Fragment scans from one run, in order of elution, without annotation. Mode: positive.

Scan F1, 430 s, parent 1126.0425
strong (>30%): 574.520 1126.033
medium (5-30%): 573.534 734.573 735.561
weak (<5%): 385.271 734.614 735.603

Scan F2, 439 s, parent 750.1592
strong (>30%): 184.073 185.080 361.271 579.538 605.551 607.572 608.555 609.528 609.552
medium (5-30%): 390.279 579.521 605.574 606.552 720.540

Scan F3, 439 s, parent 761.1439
strong (>30%): 184.073
medium (5-30%): 185.075
weak (<5%): 125.000

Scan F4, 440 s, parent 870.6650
strong (>30%): 812.612
medium (5-30%): 184.072 685.614 870.669
weak (<5%): 685.586 811.516

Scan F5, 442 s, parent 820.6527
strong (>30%): 679.564 762.599
medium (5-30%): 184.073

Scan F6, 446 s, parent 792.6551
strong (>30%): 184.073 651.534
medium (5-30%): 185.076 186.077
weak (<5%): 187.081 734.571 790.095

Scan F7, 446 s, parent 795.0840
strong (>30%): 795.080
medium (5-30%): 478.328 504.341 506.370 652.941 653.542
weak (<5%): 184.074 479.329 507.368 579.534 605.557 654.544 735.545 762.590

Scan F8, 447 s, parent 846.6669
strong (>30%): 788.614
medium (5-30%): 184.073 661.610 846.659
weak (<5%): 705.578

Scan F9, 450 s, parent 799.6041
strong (>30%): 788.613 799.603
medium (5-30%): 184.073 627.527 658.575 751.524 789.618
weak (<5%): 504.345 605.550

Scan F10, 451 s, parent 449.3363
strong (>30%): 59.063 449.339
medium (5-30%): 368.343
weak (<5%): 350.337 404.088 407.234

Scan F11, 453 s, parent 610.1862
strong (>30%): 313.274 337.275 355.071 575.502 610.182
medium (5-30%): 221.084 267.001 281.049 339.286 400.985
weak (<5%): 311.256 415.034 489.055 593.521

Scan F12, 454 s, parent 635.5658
strong (>30%): 313.274 314.278 600.506 618.519
medium (5-30%): 203.179 204.182 269.227 270.229 287.237 288.241 361.273 362.275
weak (<5%): 133.101 189.164

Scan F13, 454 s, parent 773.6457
strong (>30%): 632.569 773.642
medium (5-30%): 184.074 631.563

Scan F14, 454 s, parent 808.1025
strong (>30%): 184.072 666.587
medium (5-30%): 185.077 186.077 504.343 505.348 506.347 506.367 507.332 605.552 665.952 667.598 788.593 788.620

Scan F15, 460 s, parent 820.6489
strong (>30%): 762.598
medium (5-30%): 184.073
weak (<5%): 679.564

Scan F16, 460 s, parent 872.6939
strong (>30%): 814.630 872.681
medium (5-30%): 184.074 687.625
weak (<5%): 789.627

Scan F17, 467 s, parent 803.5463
strong (>30%): 184.073 413.265 803.551
medium (5-30%): 185.076 623.617 641.628
weak (<5%): 640.615 760.522

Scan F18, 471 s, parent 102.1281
strong (>30%): 60.048 60.085 102.130
weak (<5%): 58.069 74.098

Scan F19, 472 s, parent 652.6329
strong (>30%): 652.630
medium (5-30%): 59.063
weak (<5%): 184.078 262.157 264.271 576.542 576.565 617.514 634.637 635.380

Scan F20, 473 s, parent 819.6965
strong (>30%): 819.692
medium (5-30%): 184.073 760.614 761.584
weak (<5%): 429.238 622.612 634.581 636.628 640.622 732.554 802.675

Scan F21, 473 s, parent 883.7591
strong (>30%): 604.604 766.657 784.663 883.770
medium (5-30%): 264.271 465.349 586.595 622.608 698.523 825.654
weak (<5%): 464.343 586.628 588.621 823.614

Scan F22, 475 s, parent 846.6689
strong (>30%): 788.614
medium (5-30%): 184.074 661.610

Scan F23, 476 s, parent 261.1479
strong (>30%): 98.977 141.006
medium (5-30%): 91.057 99.979 140.008 141.044 158.999 159.036 160.001 160.034 201.067 202.128 222.911 227.192

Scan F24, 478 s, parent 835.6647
strong (>30%): 835.659
medium (5-30%): 184.074 652.600 776.592
weak (<5%): 185.076 748.619 832.986

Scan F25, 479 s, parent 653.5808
strong (>30%): 653.572
medium (5-30%): 59.062 577.585
weak (<5%): 105.070 261.111 264.272 293.226 311.237 312.308 576.587 594.573 636.544

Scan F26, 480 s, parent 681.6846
strong (>30%): 664.453
medium (5-30%): 88.113 496.269 551.329 552.333 608.393 681.682
weak (<5%): 495.266 576.566 607.400

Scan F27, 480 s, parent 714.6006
strong (>30%): 714.600
medium (5-30%): 313.276 339.279 368.322 369.332 551.505 599.493 599.516 679.574 697.557
weak (<5%): 287.232 323.141 415.320 697.485

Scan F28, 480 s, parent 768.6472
strong (>30%): 627.530 768.652
medium (5-30%): 100.112 341.304 579.533 653.531 667.526 709.513 725.515
weak (<5%): 361.280 563.531 585.528 585.555 709.491

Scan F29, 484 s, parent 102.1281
strong (>30%): 60.048 60.085 102.130
weak (<5%): 58.067 74.100

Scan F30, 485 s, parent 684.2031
strong (>30%): 684.201
medium (5-30%): 341.017 355.069 429.088
weak (<5%): 147.065 207.033 221.086 266.995 281.052 295.103 400.989 489.059 651.140

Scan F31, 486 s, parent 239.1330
strong (>30%): 155.045 163.076 197.092
medium (5-30%): 77.039 84.084 105.030 105.039 110.022 127.049 127.058 128.036 152.067 169.100 170.079

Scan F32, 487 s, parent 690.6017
strong (>30%): 184.071 389.312 575.496 575.522 655.560 673.567
medium (5-30%): 159.116 342.315 368.322 388.290 630.453 673.462 673.508 673.587

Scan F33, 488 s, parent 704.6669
strong (>30%): 704.663
medium (5-30%): 59.063 184.074 313.274
weak (<5%): 185.076 392.280 392.301 563.484 563.527 563.540 606.566 610.586 628.601 646.599

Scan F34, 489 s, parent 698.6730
strong (>30%): 698.677
medium (5-30%): 59.066 311.294 640.612 681.444
weak (<5%): 309.063 313.295 583.542 591.367

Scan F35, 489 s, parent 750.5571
strong (>30%): 750.561
medium (5-30%): 88.114 184.073 185.073
weak (<5%): 124.997 186.073 186.085 361.282 387.265 609.516 609.540 609.554 651.560 690.406

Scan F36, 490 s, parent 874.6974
strong (>30%): 689.637 816.648
medium (5-30%): 184.072

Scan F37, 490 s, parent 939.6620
strong (>30%): 838.628 939.658
medium (5-30%): 392.285 549.484 779.548 836.666 837.680 838.676 842.653 857.611
weak (<5%): 391.286 655.576 857.635 879.560

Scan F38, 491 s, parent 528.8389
strong (>30%): 367.193 528.838
medium (5-30%): 507.357
weak (<5%): 163.016

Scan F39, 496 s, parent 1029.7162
strong (>30%): 1018.717
medium (5-30%): 857.640 981.629 1029.714
weak (<5%): 184.072 1019.733

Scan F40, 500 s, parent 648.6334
strong (>30%): 264.267 630.617
medium (5-30%): 282.282 612.610 648.627
weak (<5%): 252.269 600.611

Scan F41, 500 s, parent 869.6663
strong (>30%): 869.673
medium (5-30%): 184.074 784.583 811.615 834.669
weak (<5%): 59.061 725.513 782.547 782.580 794.720 811.568 811.590 825.608 834.701

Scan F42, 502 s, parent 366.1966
strong (>30%): 88.113 279.094
medium (5-30%): 201.045
weak (<5%): 223.106 282.171 306.161

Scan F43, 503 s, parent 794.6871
strong (>30%): 794.680
medium (5-30%): 264.269 653.542 736.568
weak (<5%): 132.139 184.074 605.550 614.620 616.626 632.628 652.538 735.523 735.555 792.155

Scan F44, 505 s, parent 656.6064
strong (>30%): 281.004 294.230 309.040 309.054 439.379 579.330 591.375 621.433 638.628 639.421
medium (5-30%): 293.222 311.253 312.242 316.280

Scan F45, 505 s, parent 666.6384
strong (>30%): 666.633
medium (5-30%): 311.294 339.289 367.319 551.509 631.565
weak (<5%): 341.306 342.309 343.314 365.304 604.610 631.484 648.590 649.564

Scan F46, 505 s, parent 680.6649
strong (>30%): 680.666
medium (5-30%): 59.063 607.391 663.454
weak (<5%): 264.269 439.204 495.264 551.325 604.603 622.616 678.491

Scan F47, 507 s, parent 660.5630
strong (>30%): 660.565
weak (<5%): 88.114 270.212 353.342 429.373 595.384 625.597 658.477

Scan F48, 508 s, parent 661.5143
strong (>30%): 661.518 661.578
medium (5-30%): 661.405 661.433 661.625 661.682
weak (<5%): 661.270 661.361 661.454 661.464 661.860

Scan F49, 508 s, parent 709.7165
strong (>30%): 709.712
medium (5-30%): 88.113 604.599 608.390 622.610
weak (<5%): 59.062 184.077 264.268 282.280 551.502 586.585 586.600 632.616 633.630

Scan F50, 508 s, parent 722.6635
strong (>30%): 605.603 607.558 722.666
medium (5-30%): 59.063 100.112 264.271 265.274 581.542 604.596 605.638 623.616 705.477 705.508 705.520

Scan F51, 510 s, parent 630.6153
strong (>30%): 630.612
medium (5-30%): 262.251 264.268
weak (<5%): 100.113 240.161 250.251 252.272 280.261 282.281 290.289 557.515 595.558 600.602 612.601

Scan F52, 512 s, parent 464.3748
strong (>30%): 74.098 464.372
medium (5-30%): 88.113 149.022 343.012 431.085 447.108
weak (<5%): 100.114 171.139 377.268 419.313 429.084 446.329 447.324

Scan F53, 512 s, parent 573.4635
strong (>30%): 573.464
medium (5-30%): 59.062 367.198
weak (<5%): 185.151 383.333 413.266 500.448 513.154 535.373 535.392 538.500 543.362 556.411 571.651

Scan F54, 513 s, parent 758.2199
strong (>30%): 758.220
medium (5-30%): 281.051 341.015 355.070 415.036 429.087 503.105
weak (<5%): 147.065 184.072 207.033 221.084 266.999 295.104 326.965

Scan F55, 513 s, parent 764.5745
strong (>30%): 184.073 579.535 623.503
medium (5-30%): 102.128 185.074 186.077 537.486
weak (<5%): 649.516 706.535

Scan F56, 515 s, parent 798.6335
strong (>30%): 391.284 798.625
medium (5-30%): 149.023 279.158 739.560
weak (<5%): 167.034 261.151 408.311 593.583 657.557 739.466 755.495

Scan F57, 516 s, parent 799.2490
strong (>30%): 391.283 799.244
medium (5-30%): 59.063 149.023 184.073 279.161 280.160 392.285 658.509 739.573 740.564 760.576 782.551
weak (<5%): 167.033

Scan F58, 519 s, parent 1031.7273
strong (>30%): 1020.741 1031.719
medium (5-30%): 184.074 652.529 859.631 936.555 973.771 983.647 1016.719 1019.739 1021.756
weak (<5%): 973.741 996.643 1019.710

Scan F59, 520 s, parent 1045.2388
strong (>30%): 1020.742 1021.744 1042.720 1043.724 1045.241
medium (5-30%): 184.074 859.656 861.670 885.668 886.679 983.659 984.644 985.655 1010.658

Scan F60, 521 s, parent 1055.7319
strong (>30%): 1042.721 1046.754 1047.757
medium (5-30%): 184.074 997.740 1041.713
weak (<5%): 859.664 885.674 983.613 983.658 1009.657

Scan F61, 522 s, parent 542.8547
strong (>30%): 367.195 535.381 542.857
weak (<5%): 163.018 366.018

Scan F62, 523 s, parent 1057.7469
strong (>30%): 1046.757 1057.739
medium (5-30%): 184.073 885.677 1009.665 1047.756

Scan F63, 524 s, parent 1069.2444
strong (>30%): 885.673 886.674 1009.666 1010.663 1069.239
medium (5-30%): 863.684

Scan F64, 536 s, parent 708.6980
strong (>30%): 708.698
medium (5-30%): 59.062
weak (<5%): 100.112 184.081 409.326 411.345 435.336 437.359 465.396 603.542 632.616 650.647 663.456 691.590

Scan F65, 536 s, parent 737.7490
strong (>30%): 702.572 737.747
medium (5-30%): 88.114 184.074 185.075 186.078 264.271 431.286 579.541 632.642 677.465 720.525
weak (<5%): 684.554 720.602

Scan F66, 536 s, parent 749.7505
strong (>30%): 184.071 632.632 650.639
medium (5-30%): 185.075 264.268 364.255 365.270 385.271 386.276 608.559 634.584 651.522 653.536 747.228

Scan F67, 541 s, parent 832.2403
strong (>30%): 832.238
medium (5-30%): 281.050 355.069
weak (<5%): 184.073 207.031 221.084 266.997 341.017 415.035 429.086 503.106 577.123 649.516 815.218

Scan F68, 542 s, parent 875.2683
strong (>30%): 788.616 875.260
medium (5-30%): 184.074 689.642 690.647
weak (<5%): 59.063 787.606 788.467 815.511 817.648

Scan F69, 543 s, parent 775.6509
strong (>30%): 184.076 445.197 634.565 715.442 715.460 715.486
medium (5-30%): 59.064 221.080 223.081 732.483 732.518
weak (<5%): 88.111 209.030

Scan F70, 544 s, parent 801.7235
strong (>30%): 184.072 714.630 801.727
medium (5-30%): 391.287 392.281 482.434 580.553 714.610 741.471 741.513 741.590 742.468 742.502 784.589

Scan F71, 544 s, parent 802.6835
strong (>30%): 184.073 687.627 744.586
medium (5-30%): 88.112 579.531 715.632 742.497 743.473 749.484 767.473 784.580 785.589
weak (<5%): 744.532 763.870

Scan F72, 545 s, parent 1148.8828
strong (>30%): 1047.760
medium (5-30%): 184.076 1046.763 1048.768 1049.784 1088.720 1104.721
weak (<5%): 652.299 892.720 1068.731 1070.749 1104.750

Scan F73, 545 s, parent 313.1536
strong (>30%): 91.055 149.023
medium (5-30%): 205.084 296.194
weak (<5%): 65.043 88.114 121.025 121.033 183.098 196.138 221.161 239.076 271.942 296.228

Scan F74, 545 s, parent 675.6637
strong (>30%): 640.627
medium (5-30%): 360.351 675.664
weak (<5%): 658.637

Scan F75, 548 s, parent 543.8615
strong (>30%): 367.192 543.864
medium (5-30%): 537.394
weak (<5%): 163.013 368.194

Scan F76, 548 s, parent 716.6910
strong (>30%): 716.692
medium (5-30%): 59.064
weak (<5%): 88.112 184.076 446.366 575.505 575.518 601.510 609.274 714.335 714.425

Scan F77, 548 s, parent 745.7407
strong (>30%): 88.114 745.738
medium (5-30%): 184.073 604.527
weak (<5%): 88.075 272.930 604.547 630.516 630.538 630.559 685.404 685.462 710.512

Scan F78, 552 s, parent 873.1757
strong (>30%): 720.531 873.179
medium (5-30%): 184.073 367.194 368.198 527.444 537.399 550.330 721.535
weak (<5%): 538.402 543.861 544.362 551.331 855.689

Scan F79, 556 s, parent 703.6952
strong (>30%): 703.697
medium (5-30%): 184.073
weak (<5%): 124.998 313.167 562.515 640.632 685.574 701.311

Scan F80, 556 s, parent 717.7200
strong (>30%): 59.062 184.071
medium (5-30%): 60.065 60.085 576.500 715.411
weak (<5%): 357.973 467.396 602.517 640.641

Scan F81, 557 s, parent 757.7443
strong (>30%): 757.742
medium (5-30%): 100.113 574.486 697.583 698.484
weak (<5%): 83.087 146.981 184.072 337.240 338.236 552.510 573.475 697.479 722.584

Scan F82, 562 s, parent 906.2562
strong (>30%): 906.259
medium (5-30%): 355.069 429.088
weak (<5%): 207.031 221.084 266.998 281.052 295.104 341.018 400.987 415.034 503.113 889.208 889.253

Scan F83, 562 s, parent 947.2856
strong (>30%): 947.289
medium (5-30%): 184.073
weak (<5%): 59.063 185.078 550.313 917.078 930.583

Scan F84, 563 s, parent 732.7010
strong (>30%): 184.072 732.700
medium (5-30%): 88.113 547.329
weak (<5%): 185.074

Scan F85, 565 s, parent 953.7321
strong (>30%): 953.731
medium (5-30%): 810.600 846.552 895.686 906.641 936.687
weak (<5%): 836.508 857.576 859.539 868.657 876.605 888.636 894.595 895.582

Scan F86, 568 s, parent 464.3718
strong (>30%): 74.098 464.372
medium (5-30%): 88.113 341.002
weak (<5%): 339.216 343.013

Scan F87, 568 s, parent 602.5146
strong (>30%): 602.521
medium (5-30%): 88.114 212.120
weak (<5%): 416.246 417.254 525.213 537.249 542.264

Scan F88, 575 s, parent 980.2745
strong (>30%): 963.719 980.275
medium (5-30%): 281.051 355.071 429.088 503.106
weak (<5%): 221.083 291.230 295.102 341.018 415.038 655.490 963.256 977.131

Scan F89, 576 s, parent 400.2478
strong (>30%): 88.114
medium (5-30%): 165.091 271.157 383.277 400.249
weak (<5%): 89.061 121.070 133.081 256.959 295.193 313.219 339.955

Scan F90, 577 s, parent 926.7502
strong (>30%): 926.760
medium (5-30%): 581.487 770.608 909.741
weak (<5%): 581.521 768.580 782.596 783.558 866.497 866.584 868.667 880.699 891.723 909.700

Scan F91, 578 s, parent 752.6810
strong (>30%): 752.671
medium (5-30%): 479.409 481.425 493.423 495.438 507.440 509.456 521.454 535.471
weak (<5%): 88.111 361.272 392.287 549.489 611.541

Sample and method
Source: Mus musculus
Study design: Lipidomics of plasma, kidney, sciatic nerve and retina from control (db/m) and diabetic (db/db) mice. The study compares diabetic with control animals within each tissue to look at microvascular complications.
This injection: health: control; material: retina; enos background: +/+; genotype: db/m
Dataset: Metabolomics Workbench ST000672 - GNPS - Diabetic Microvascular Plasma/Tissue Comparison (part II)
